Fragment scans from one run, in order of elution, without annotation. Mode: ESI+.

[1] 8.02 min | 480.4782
- top [>50%]: 239.147, 463.400
- high [15-50%]: 464.405
- mid [4-15%]: 117.095, 145.098, 149.137, 177.114, 181.093, 193.081, 211.092, 269.284, 273.185, 274.804, 295.226, 313.309, 345.129, 375.333, 478.339

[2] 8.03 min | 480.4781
- top [>50%]: 463.399
- high [15-50%]: 239.148, 464.399
- mid [4-15%]: 133.083, 134.091, 141.113, 153.168, 154.094, 177.110, 195.121, 201.150, 209.126, 240.146, 329.324, 338.724, 357.345, 435.364, 465.402

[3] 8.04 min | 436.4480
- top [>50%]: 195.122, 419.372
- high [15-50%]: 133.085, 420.376
- mid [4-15%]: 121.065, 123.077, 141.164, 219.134, 225.256, 239.145, 267.273, 291.269, 351.731, 357.335, 391.346, 421.354, 434.198, 434.807

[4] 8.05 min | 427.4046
- top [>50%]: 205.195
- high [15-50%]: 107.086, 109.103, 121.101, 147.119, 178.169, 206.198, 215.202, 231.212, 235.169, 245.221, 331.274, 407.337, 407.371, 410.433, 411.368, 425.378
- mid [4-15%]: 402.177

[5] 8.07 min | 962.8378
- top [>50%]: 115.081, 121.102, 159.115, 174.132, 196.118, 231.191, 255.134, 261.174, 270.150, 295.229, 348.275, 383.204, 467.310, 508.320, 509.244, 509.320, 959.623, 960.649

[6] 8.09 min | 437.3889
- top [>50%]: 106.078, 119.082, 135.082, 194.104
- high [15-50%]: 107.084, 121.101, 131.084, 135.119, 149.100, 149.130, 150.139, 170.107, 173.142, 182.111, 213.165, 225.161, 240.152, 435.269

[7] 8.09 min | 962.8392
- top [>50%]: 115.114, 117.092, 173.151
- high [15-50%]: 99.080, 105.067, 109.097, 239.112, 257.040, 289.248, 299.160, 311.296, 367.268, 404.901, 535.355, 581.443, 736.976, 945.703, 959.636

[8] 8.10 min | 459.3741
- top [>50%]: 109.070, 111.115, 132.999, 183.099, 185.118, 196.107, 203.126, 235.229, 243.165, 285.224, 402.209, 407.313, 415.356, 419.383, 419.822, 440.312, 444.348, 449.303

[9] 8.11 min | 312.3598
- top [>50%]: 149.060
- high [15-50%]: 105.033, 127.077, 148.814, 150.061, 159.050, 183.132, 280.689, 310.316

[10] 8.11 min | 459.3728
- top [>50%]: 107.088, 137.130, 155.104, 163.150, 221.119, 225.158, 251.167, 409.350, 415.355, 423.339, 427.360, 457.269, 457.324, 457.376
- high [15-50%]: 126.050, 149.062, 152.978, 286.188

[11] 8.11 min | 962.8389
- top [>50%]: 173.155, 231.195, 233.191, 310.285, 437.336, 958.722, 959.625
- high [15-50%]: 116.116, 155.184, 191.114, 203.072, 232.196, 324.253, 339.211, 349.285, 461.322, 483.370, 538.391

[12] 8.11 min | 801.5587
- top [>50%]: 365.136, 459.321, 460.327
- mid [4-15%]: 143.110, 177.112, 182.108, 191.039, 240.180, 249.158, 307.251, 337.108, 366.140, 438.342, 455.341, 460.252, 461.330, 462.337, 798.601

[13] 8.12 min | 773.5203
- top [>50%]: 459.323, 460.327
- high [15-50%]: 337.107, 461.325
- mid [4-15%]: 145.098, 193.122, 209.149, 227.167, 269.726, 279.155, 338.106, 365.136, 417.215, 439.271, 503.258, 593.490, 770.589, 771.630

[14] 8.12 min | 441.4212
- top [>50%]: 107.085, 109.101, 119.086, 123.117, 135.120, 149.097, 425.381, 438.346, 439.351
- high [15-50%]: 105.069, 109.063, 133.099, 137.134, 145.098, 147.118, 207.170, 215.176, 241.198

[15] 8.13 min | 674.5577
- top [>50%]: 213.110, 227.128, 365.134, 383.206, 401.215, 639.448
- high [15-50%]: 125.098, 157.083, 337.104, 384.208, 402.218, 469.351, 483.372, 640.456, 657.461, 672.481
- mid [4-15%]: 641.454, 656.496

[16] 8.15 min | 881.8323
- top [>50%]: 441.373
- high [15-50%]: 442.374
- mid [4-15%]: 133.104, 135.114, 153.128, 164.107, 191.177, 205.195, 235.170, 243.218, 287.236, 288.239, 443.384, 661.477, 681.544, 802.256, 879.355, 879.585

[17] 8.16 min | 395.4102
- top [>50%]: 131.087, 159.117
- high [15-50%]: 95.088, 108.088, 115.051, 117.073, 119.082, 144.096, 145.102, 147.119, 171.118, 177.130, 213.167, 271.243, 360.076, 362.222, 374.728, 377.328

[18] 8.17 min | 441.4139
- top [>50%]: 109.099, 119.084, 135.077, 141.098, 149.132, 151.111, 231.173, 260.215, 439.398
- high [15-50%]: 103.051, 159.115, 165.170, 175.151, 185.058, 191.119, 206.158, 209.054, 311.187

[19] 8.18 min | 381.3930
- top [>50%]: 105.068, 107.084, 109.102, 117.071, 133.099, 145.101, 159.117, 187.145, 233.226, 247.238, 275.276
- high [15-50%]: 129.073, 160.117, 173.131, 199.150, 227.185, 235.238, 261.259

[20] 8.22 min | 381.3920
- top [>50%]: 105.071, 109.099, 111.119, 131.082, 133.100, 145.101, 157.099, 159.117, 161.133, 213.164, 241.193, 261.255, 263.271, 275.267
- high [15-50%]: 171.113, 187.150, 233.227, 379.209

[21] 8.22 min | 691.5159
- top [>50%]: 125.096, 209.079, 227.134, 365.134, 406.295, 444.835, 483.365, 484.372, 653.460, 672.472, 689.439
- high [15-50%]: 183.094, 213.165, 243.135, 291.215, 503.328, 637.462, 691.514

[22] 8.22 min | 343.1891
- top [>50%]: 163.074
- high [15-50%]: 105.034
- mid [4-15%]: 106.037, 120.877, 151.149, 155.113, 164.080, 195.067, 239.149, 289.173, 309.211, 309.244, 311.219, 325.317, 341.261

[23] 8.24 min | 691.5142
- top [>50%]: 227.127, 397.223, 415.231, 483.367
- high [15-50%]: 107.085, 125.097, 171.097, 228.130, 229.131, 398.226, 416.236, 484.372, 653.469, 654.464, 689.482
- mid [4-15%]: 97.101, 209.076, 655.467

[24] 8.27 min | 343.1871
- top [>50%]: 163.075
- high [15-50%]: 105.034, 164.080
- mid [4-15%]: 105.012, 107.043, 133.090, 223.089, 233.200, 239.084, 248.167, 299.202, 299.281, 299.318, 300.312, 304.192, 305.209, 311.212, 341.307

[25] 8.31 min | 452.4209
- top [>50%]: 434.362
- high [15-50%]: 415.359, 435.364
- mid [4-15%]: 109.105, 141.112, 180.008, 180.136, 195.118, 196.133, 262.255, 337.679, 365.134, 405.366, 416.363, 436.376, 449.323, 450.326

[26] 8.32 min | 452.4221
- top [>50%]: 434.363
- high [15-50%]: 415.354, 435.366
- mid [4-15%]: 133.093, 142.165, 152.099, 154.116, 155.103, 164.089, 166.086, 179.169, 196.133, 210.154, 287.158, 393.339, 404.749, 406.357, 416.361

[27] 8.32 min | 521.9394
- top [>50%]: 115.112, 510.891, 513.373, 519.407
- high [15-50%]: 173.153, 175.131, 231.197, 233.175, 243.175, 269.725, 277.218, 289.236, 295.221, 388.767, 444.935, 505.370, 511.392, 520.401

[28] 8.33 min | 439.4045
- top [>50%]: 105.068, 135.117, 137.131, 145.101, 161.135, 163.073, 175.148, 199.114, 239.148, 241.219, 424.365
- high [15-50%]: 146.108, 191.176, 221.134, 239.247, 242.217, 392.354, 410.095

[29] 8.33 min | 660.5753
- top [>50%]: 369.228, 387.235, 483.369, 625.466
- high [15-50%]: 101.061, 125.096, 227.126, 246.140, 309.276, 313.275, 370.226, 388.239, 455.370, 626.474, 643.479
- mid [4-15%]: 245.134, 456.382, 484.367

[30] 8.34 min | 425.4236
- top [>50%]: 119.085, 131.084, 407.359
- high [15-50%]: 121.100, 125.133, 135.117, 155.103, 177.165, 187.152, 191.180, 241.213, 329.281, 339.398, 351.313, 380.411, 413.387, 422.360, 423.440

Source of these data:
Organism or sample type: Homo sapiens
Mass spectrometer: maXis
Preparation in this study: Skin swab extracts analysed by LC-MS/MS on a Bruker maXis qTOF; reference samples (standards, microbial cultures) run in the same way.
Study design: Skin swabs from two human subjects were collected over a grid of body sites and time points to map molecules across the skin surface. Beauty products, chemical standards, cosmetic ingredients, human cells and microbe extracts were run as references for molecular networking.
Sample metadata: material: skin swab
Title: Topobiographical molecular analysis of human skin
